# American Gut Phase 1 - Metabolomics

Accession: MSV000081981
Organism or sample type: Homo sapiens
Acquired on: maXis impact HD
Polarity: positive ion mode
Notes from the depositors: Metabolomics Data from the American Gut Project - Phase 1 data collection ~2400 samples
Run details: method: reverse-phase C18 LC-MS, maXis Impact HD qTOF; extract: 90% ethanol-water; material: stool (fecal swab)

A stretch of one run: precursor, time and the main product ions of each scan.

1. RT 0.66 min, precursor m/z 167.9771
big peaks (over 25%) at m/z 84.9592, 151.0970.
mid-size peaks (5 to 25%) at m/z 89.0573, 106.1471, 121.9719, 124.0860, 125.9841, 126.9510, 136.9673, 149.9616, 167.9761.
small peaks (up to 5%) at m/z 150.9039.

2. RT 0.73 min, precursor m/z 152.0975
big peaks (over 25%) at m/z 89.0575.
mid-size peaks (5 to 25%) at m/z 110.0040, 123.9674, 129.0235, 132.9953, 134.0466.

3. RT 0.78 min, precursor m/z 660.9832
big peaks (over 25%) at m/z 99.9392, 132.0931, 157.1750, 173.0806, 192.9792, 210.1252, 250.9032, 341.2299, 467.2166, 488.8359, 612.6816, 617.2205, 654.9604, 660.9850.

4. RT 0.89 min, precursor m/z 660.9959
big peaks (over 25%) at m/z 161.0215, 291.9395, 295.9148, 417.6922, 425.4760, 440.9405, 443.1505, 512.2651, 512.8444, 512.9048, 524.1404, 606.9051, 640.0145, 661.0013.

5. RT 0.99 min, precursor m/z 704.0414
big peaks (over 25%) at m/z 644.0111.
mid-size peaks (5 to 25%) at m/z 84.9570, 101.8632, 248.9749, 304.9022, 489.1537, 507.4466, 516.0201, 564.2737, 564.6570, 607.1171, 645.0170, 645.9310, 646.0222.

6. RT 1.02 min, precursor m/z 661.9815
big peaks (over 25%) at m/z 659.9828.
mid-size peaks (5 to 25%) at m/z 123.0539, 153.0466, 247.0544, 262.9635, 393.0779, 545.8297, 558.8261, 591.1727, 603.0240, 621.1154, 630.7957, 635.9995, 659.9286.

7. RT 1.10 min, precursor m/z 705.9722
big peaks (over 25%) at m/z 644.0087.
mid-size peaks (5 to 25%) at m/z 196.0607, 263.9510, 365.8654, 372.9054, 539.9829, 554.9537, 562.8206, 602.0110, 645.0068, 672.6193, 679.0110, 686.8876, 705.9791.

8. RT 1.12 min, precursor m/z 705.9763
big peaks (over 25%) at m/z 644.0125, 705.9744.
mid-size peaks (5 to 25%) at m/z 80.9479, 229.9228, 275.9379, 386.8527, 393.9788, 455.9898, 484.9104, 521.4862, 645.0054, 645.8959, 646.0179, 685.9843.

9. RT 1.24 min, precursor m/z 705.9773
big peaks (over 25%) at m/z 644.0113.
mid-size peaks (5 to 25%) at m/z 157.0798, 284.0671, 479.4560, 530.8674, 542.2735, 597.0552, 631.9954, 643.4283, 643.9262, 645.0194.
small peaks (up to 5%) at m/z 386.8402, 582.0044, 643.7867.

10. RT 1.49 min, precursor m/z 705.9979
big peaks (over 25%) at m/z 644.0151.
mid-size peaks (5 to 25%) at m/z 174.8259, 286.0542, 406.9872, 465.8901, 541.4053, 557.0778, 602.0148, 607.7882, 635.2050, 639.3236, 645.0251, 678.2624, 685.9758.

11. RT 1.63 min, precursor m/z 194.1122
big peaks (over 25%) at m/z 89.0596, 133.0832.
mid-size peaks (5 to 25%) at m/z 103.0375, 145.0571, 178.0627.

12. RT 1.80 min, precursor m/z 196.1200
big peaks (over 25%) at m/z 89.0585, 133.0850.
mid-size peaks (5 to 25%) at m/z 90.0663, 107.0673, 134.0936, 136.0446, 196.1199.
small peaks (up to 5%) at m/z 154.9499, 177.1390, 187.9454.
